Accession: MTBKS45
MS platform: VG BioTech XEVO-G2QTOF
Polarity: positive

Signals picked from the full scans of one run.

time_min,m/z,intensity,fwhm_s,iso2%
0.84,294.932,5.0e2,1,-
0.84,382.763,4.9e2,1,-
0.84,630.778,2.7e2,1,-
0.84,433.845,2.6e2,1,-
0.84,464.736,6.3e2,1,-
0.84,183.961,5.7e2,1,-
0.84,448.738,4.7e2,1,-
0.84,376.895,5.7e2,1,-
0.84,331.875,5.3e2,1,-
0.84,558.834,3.3e2,1,-
0.84,296.822,3.0e2,1,-
0.84,394.025,6.4e2,1,-
0.84,282.817,5.3e2,1,-
0.84,642.800,3.0e2,1,-
0.84,508.869,2.6e2,1,-
0.85,408.927,4.7e2,1,-
0.85,421.044,4.4e2,1,-
0.85,116.072,3.9e2,1,-
0.85,308.948,3.4e2,1,-
0.85,365.989,5.7e2,1,-
0.85,392.912,4.7e2,1,-
0.85,382.862,3.3e2,1,-
0.85,324.961,5.0e2,1,-
0.85,380.875,2.9e2,1,-
0.85,112.895,6.2e2,2,-
0.85,298.068,4.5e2,1,-
0.85,396.875,3.4e2,1,-
0.86,210.973,4.0e2,1,-
0.86,349.229,5.4e2,1,-
0.86,157.108,5.3e2,1,-
0.86,296.923,3.4e2,1,-
0.86,383.845,4.2e2,1,-
0.86,245.183,3.5e2,1,-
0.86,348.778,3.1e2,2,-
0.86,114.894,3.0e2,1,-
0.86,171.018,3.6e2,1,-
0.86,156.076,4.8e2,1,-
0.86,209.957,3.9e2,2,-
0.86,171.015,2.9e2,1,-
0.86,358.919,4.8e2,1,-
0.86,432.218,2.8e2,1,-
0.87,133.061,5.8e2,2,-
0.87,105.110,5.2e2,1,-
0.87,348.783,4.4e2,2,-
0.87,446.762,4.0e2,1,-
0.87,134.044,4.3e2,1,-
0.87,424.891,3.3e2,1,-
0.87,449.733,3.3e2,2,-
0.87,270.204,3.0e2,1,-
0.87,550.687,3.0e2,1,-
0.87,313.802,5.6e2,1,-
0.87,381.081,3.9e2,3,-
0.87,376.799,3.6e2,2,-
0.87,341.817,3.0e2,1,-
0.87,322.970,4.7e2,1,-
0.88,515.709,2.7e2,1,-
0.88,381.074,4.7e2,1,-
0.88,176.894,3.6e2,2,-
0.88,102.055,3.3e2,3,-
0.88,189.135,4.4e2,3,-
0.89,134.042,3.6e2,0,-
0.89,120.065,2.9e2,1,-
0.89,223.975,2.8e2,1,-
0.89,159.081,3.3e2,1,-
0.89,240.867,6.2e2,2,-
0.89,167.026,2.8e2,1,-
0.90,134.044,3.1e2,0,-
0.90,285.011,2.8e2,1,-
0.90,252.979,3.8e2,1,-
0.90,127.041,5.0e2,1,-
0.90,275.848,3.4e2,1,-
0.90,131.051,3.5e2,1,-
0.90,446.756,2.8e2,1,-
0.90,122.072,2.7e2,1,-
0.91,214.061,5.9e2,3,-
0.91,247.059,4.6e2,1,-
0.91,215.022,3.5e2,1,-
0.91,173.019,2.8e2,2,-
0.91,252.969,3.8e2,1,-
0.91,176.102,3.6e2,3,-
0.92,252.975,4.9e2,1,-
0.92,122.070,3.5e2,1,-
0.92,127.039,4.9e2,3,-
0.93,105.113,2.8e2,0,-
0.93,127.043,2.8e2,1,-
0.93,372.924,3.7e2,1,-
0.93,353.085,3.5e2,2,-
0.94,133.060,5.6e2,1,-
0.94,273.974,3.8e2,1,-
0.94,504.984,2.8e2,1,-
0.94,455.116,5.0e2,1,-
0.94,565.003,5.2e2,1,-
0.94,191.103,3.7e2,2,-
0.94,136.080,2.7e2,2,-
0.94,247.060,3.1e2,2,-
0.94,662.090,5.8e2,1,-
0.94,148.078,3.4e2,1,-
0.95,819.197,5.1e2,1,-
0.95,586.180,5.3e2,1,-
0.95,328.115,3.7e2,1,-
0.95,359.110,2.7e2,1,-
0.95,328.122,4.1e2,1,-
0.96,203.153,4.9e2,1,-
0.96,591.108,5.0e2,1,-
0.96,382.040,6.5e2,3,-
0.96,554.161,5.3e2,2,-
0.96,191.106,3.5e2,0,-
0.96,148.077,3.0e2,1,-
0.96,175.106,6.4e2,1,-
0.96,184.072,5.1e2,1,-
0.96,397.053,4.5e2,1,-
0.96,118.031,3.9e2,1,-
0.96,555.160,3.7e2,1,-
0.96,439.148,3.5e2,1,-
0.96,176.102,2.8e2,1,-
0.96,327.123,6.3e2,0,-
0.96,478.014,5.1e2,2,-
0.96,671.074,5.1e2,2,-
0.96,554.124,3.7e2,1,-
0.96,612.158,3.5e2,0,-
0.96,163.064,3.1e2,1,-
0.97,473.169,5.3e2,2,-
0.97,671.064,4.7e2,2,-
0.97,555.111,2.9e2,1,-
0.97,539.137,5.8e2,1,-
0.97,246.060,2.9e2,1,-
0.97,473.162,6.3e2,1,-
0.97,250.016,5.1e2,4,-
0.97,477.023,3.6e2,1,-
0.97,795.144,3.4e2,2,-
0.97,157.013,2.6e2,2,-
0.97,146.063,5.8e2,2,-
0.97,261.037,5.8e2,2,-
0.97,458.187,4.0e2,2,-
0.97,129.018,4.0e2,3,-
0.97,145.047,4.0e2,1,-
0.97,130.032,3.8e2,2,-
0.97,129.060,2.9e2,1,-
0.97,515.959,2.7e2,1,-
0.97,265.117,5.1e2,1,-
0.97,256.080,4.3e2,2,-
0.97,325.114,3.8e2,1,-
0.98,128.053,6.1e2,2,-
0.98,118.033,4.0e2,2,-
0.98,337.090,3.4e2,2,-
0.98,482.108,3.4e2,1,-
0.98,129.039,2.9e2,1,-
0.98,633.110,6.4e2,1,-
0.98,612.170,5.9e2,1,-
0.98,279.046,3.0e2,1,-
0.98,238.042,2.9e2,1,-
0.98,383.080,5.1e2,2,-
0.98,184.076,4.5e2,1,-
0.98,124.040,3.9e2,2,-
0.98,328.114,3.0e2,1,-
0.98,263.018,6.5e2,2,-
0.98,478.006,5.4e2,1,-
0.98,235.025,3.7e2,3,-
0.98,664.124,2.7e2,2,-
0.99,145.051,5.5e2,3,-
0.99,473.157,3.9e2,1,-
0.99,584.134,3.6e2,0,-
0.99,203.147,3.1e2,1,-
0.99,132.048,4.9e2,3,-
0.99,543.134,3.6e2,1,-
0.99,148.062,6.1e2,2,-
1.00,313.136,5.1e2,1,-
1.00,382.079,4.5e2,2,-
1.00,276.002,3.5e2,3,-
1.00,133.050,3.0e2,1,-
1.00,175.021,2.7e2,1,-
1.00,113.024,2.7e2,2,-
1.00,263.092,3.7e2,1,-
1.00,179.046,3.6e2,1,-
1.00,129.035,2.8e2,0,-
1.00,235.021,4.3e2,1,-
1.00,198.055,4.1e2,2,-
1.01,197.051,5.2e2,1,-
1.01,146.061,3.8e2,1,-
1.01,555.127,3.0e2,2,-
1.01,313.141,5.2e2,1,-
1.02,398.056,3.2e2,3,-
1.02,148.058,3.4e2,1,-
1.02,332.134,2.8e2,1,-
1.03,258.115,3.0e2,3,-
1.03,179.049,5.1e2,2,-
1.03,503.147,3.8e2,5,-
1.04,312.133,2.8e2,2,-
1.06,310.088,3.9e2,3,-
1.06,258.110,3.8e2,2,-
1.06,127.041,3.0e2,2,-
1.06,263.083,2.7e2,1,-
1.07,131.031,3.2e2,3,-
1.07,157.014,3.7e2,0,-
1.07,346.048,6.0e2,2,-
1.07,263.015,4.7e2,2,-
1.07,310.093,4.0e2,1,-
1.07,148.062,3.1e2,1,-
1.07,197.072,2.8e2,1,-
1.08,197.066,3.1e2,1,-
1.08,172.977,3.1e2,4,-
1.08,141.960,3.0e2,1,-
1.08,396.050,4.0e2,1,-
1.08,258.110,2.9e2,2,-
1.09,133.060,3.0e2,4,-
1.10,381.080,5.7e2,2,-
1.10,346.044,3.5e2,2,-
1.10,141.957,2.9e2,3,-
1.12,196.045,3.5e2,3,-
1.12,212.058,3.1e2,1,-
1.12,141.018,2.6e2,1,-
1.13,234.026,3.6e2,1,-
1.13,212.063,2.6e2,1,-
1.14,162.021,2.8e2,1,-
1.14,230.991,3.9e2,2,-
1.14,263.018,3.5e2,3,-
1.15,131.034,5.5e2,5,-
1.15,141.018,3.3e2,1,-
1.16,263.014,3.2e2,1,-
1.16,310.096,2.6e2,1,-
1.16,230.987,3.6e2,2,-
1.16,133.058,3.9e2,2,-
1.17,233.061,3.0e2,1,-
1.17,196.048,2.7e2,1,-
1.18,118.084,5.1e2,1,-
1.18,263.086,5.4e2,3,-
1.18,104.107,2.8e2,1,-
1.18,310.089,3.2e2,3,-
1.19,141.019,3.2e2,1,-
1.20,179.047,4.7e2,1,-
1.20,169.035,3.2e2,1,-
1.20,162.021,2.9e2,3,-
1.20,133.061,3.4e2,0,-
1.21,212.060,5.2e2,2,-
1.21,358.099,2.9e2,1,-
1.21,310.087,4.3e2,2,-
1.21,177.040,4.3e2,2,-
1.22,141.019,4.1e2,3,-
1.22,147.079,3.0e2,1,-
1.23,196.049,4.8e2,1,-
1.23,115.037,2.6e2,0,-
1.23,230.992,4.4e2,2,-
1.24,129.018,3.3e2,3,-
1.25,212.061,6.4e2,2,-
1.25,157.012,4.1e2,3,-
1.25,179.049,5.3e2,3,-
1.26,196.046,4.2e2,4,-
1.27,175.026,4.4e2,1,-
1.28,309.091,5.6e2,3,-
1.30,196.046,5.0e2,1,-
1.31,147.076,2.9e2,2,-
1.31,186.956,2.8e2,1,-
1.32,263.089,4.4e2,3,-
1.32,309.096,5.2e2,1,-
1.33,174.078,3.0e2,1,-
1.35,147.077,3.1e2,1,-
1.35,196.049,5.0e2,3,-
1.35,263.092,4.2e2,1,-
1.36,147.075,2.6e2,2,-
1.36,130.050,5.7e2,3,-
1.36,175.117,4.3e2,1,-
1.37,158.958,3.2e2,1,-
1.37,309.095,3.8e2,1,-
1.37,263.091,2.8e2,1,-
1.38,348.072,4.1e2,1,-
1.38,382.038,3.3e2,1,-
1.38,184.026,2.8e2,1,-
1.38,396.995,2.8e2,1,-
1.38,196.046,4.9e2,1,-
1.39,118.032,4.0e2,1,-
1.40,147.075,2.7e2,2,-
1.40,130.967,2.6e2,1,-
1.40,158.961,6.1e2,9,-
1.40,348.069,3.3e2,3,-
1.40,358.099,3.5e2,1,-
1.40,382.041,3.4e2,1,-
1.41,162.024,2.8e2,1,-
1.42,358.096,4.1e2,1,-
1.43,130.054,3.2e2,1,-
1.43,158.960,6.3e2,2,-
1.43,162.020,3.0e2,1,-
1.43,233.061,3.6e2,1,-
1.44,130.968,2.6e2,1,-
1.45,175.121,4.6e2,1,-
1.45,310.091,5.3e2,2,-
1.46,162.020,3.4e2,2,-
1.46,196.066,3.1e2,3,-
1.46,186.956,3.3e2,1,-
1.47,133.032,4.8e2,1,-
1.48,251.070,2.7e2,1,-
1.48,150.058,6.0e2,6,-
1.49,175.118,5.5e2,2,-
1.49,175.122,3.8e2,1,-
1.50,169.033,3.6e2,1,-
1.51,263.085,2.7e2,1,-
1.52,196.063,3.3e2,2,-
1.53,196.046,4.8e2,7,-
1.53,340.085,3.0e2,2,-
1.53,251.070,4.2e2,5,-
1.53,175.119,3.7e2,1,-
1.54,150.057,2.8e2,1,-
1.56,175.120,4.3e2,5,-
1.56,340.081,3.7e2,2,-
1.56,186.956,3.5e2,4,-
1.57,175.116,3.4e2,1,-
1.57,330.120,2.7e2,1,-
1.59,162.026,4.4e2,2,-
1.59,196.049,4.6e2,1,-
1.59,358.099,4.0e2,5,-
1.59,130.963,2.8e2,1,-
1.60,233.063,4.5e2,1,-
1.62,179.052,4.8e2,1,-
1.62,162.025,2.8e2,1,-
1.62,482.108,2.8e2,2,-
1.62,130.053,2.6e2,1,-
1.64,175.122,3.1e2,1,-
1.64,196.064,3.1e2,1,-
1.64,158.000,2.9e2,1,-
1.65,175.121,5.0e2,3,-
1.65,130.050,5.4e2,2,-
1.66,186.957,4.6e2,1,-
1.66,159.969,2.7e2,2,-
1.66,358.100,4.8e2,4,-
1.67,186.961,4.2e2,0,-
1.67,175.117,3.8e2,1,-
1.67,130.964,3.1e2,3,-
1.68,130.047,3.4e2,1,-
1.70,130.050,3.9e2,2,-
1.71,428.036,3.5e2,1,-
1.71,524.060,2.7e2,1,-
1.72,928.011,3.0e2,0,-
1.73,476.011,4.3e2,1,-
1.73,664.118,4.4e2,1,-
1.73,875.105,4.9e2,2,-
1.74,276.004,4.9e2,2,-
1.74,129.037,6.2e2,2,-
1.74,928.028,4.4e2,1,-
1.74,129.058,3.1e2,1,-
1.74,130.049,4.8e2,1,-
1.74,130.035,4.5e2,1,-
1.74,491.970,4.2e2,2,-
1.74,928.013,3.8e2,1,-
1.74,398.058,2.7e2,1,-
1.75,769.184,3.1e2,1,-
1.75,476.008,4.3e2,1,-
1.76,491.977,3.7e2,1,-
1.76,256.129,3.0e2,1,-
1.76,270.099,5.2e2,1,-
1.76,333.145,4.2e2,1,-
1.76,211.964,2.9e2,1,-
1.76,132.046,2.8e2,1,-
1.77,411.004,4.9e2,1,-
1.77,308.087,4.0e2,2,-
1.77,228.968,2.7e2,1,-
1.77,197.047,5.4e2,1,-
1.77,229.156,3.9e2,2,-
1.77,124.039,3.3e2,2,-
1.78,333.138,2.7e2,1,-
1.78,270.096,3.5e2,1,-
1.79,308.093,5.4e2,1,-
1.79,211.064,3.5e2,1,-
1.79,312.131,3.3e2,2,-
1.79,186.956,3.0e2,3,-
1.79,241.156,6.3e2,3,-
1.80,190.070,3.0e2,2,-
1.80,411.012,2.7e2,1,-
1.81,141.958,5.7e2,2,-
1.81,147.044,4.0e2,1,-
1.81,123.045,3.4e2,1,-
1.81,196.065,2.9e2,2,-
1.81,229.159,2.6e2,1,-
1.81,146.063,2.9e2,1,-
1.82,147.041,2.9e2,1,-
1.82,328.130,2.8e2,1,-
1.82,114.057,2.6e2,1,-
1.82,358.100,6.4e2,2,-
1.82,166.072,6.4e2,2,-
1.82,424.065,5.7e2,1,-
1.83,231.085,4.2e2,1,-
1.83,163.060,5.2e2,2,-
1.83,277.140,2.9e2,2,-
1.83,127.039,5.4e2,3,-
1.83,247.062,3.5e2,1,-
1.83,471.114,3.4e2,2,-
1.83,256.998,3.1e2,2,-
1.84,175.118,4.0e2,2,-
1.84,307.081,4.1e2,1,-
1.84,247.058,3.5e2,2,-
1.85,241.157,6.1e2,1,-
1.85,308.093,3.7e2,1,-
1.86,196.046,3.9e2,1,-
1.86,372.114,5.0e2,2,-
1.86,160.081,2.6e2,1,-
1.87,372.122,3.4e2,1,-
1.87,307.087,2.8e2,2,-
1.87,210.061,5.7e2,2,-
1.87,241.155,6.3e2,0,-
1.88,170.046,2.8e2,1,-
1.90,130.049,2.9e2,2,-
1.90,196.064,3.2e2,1,-
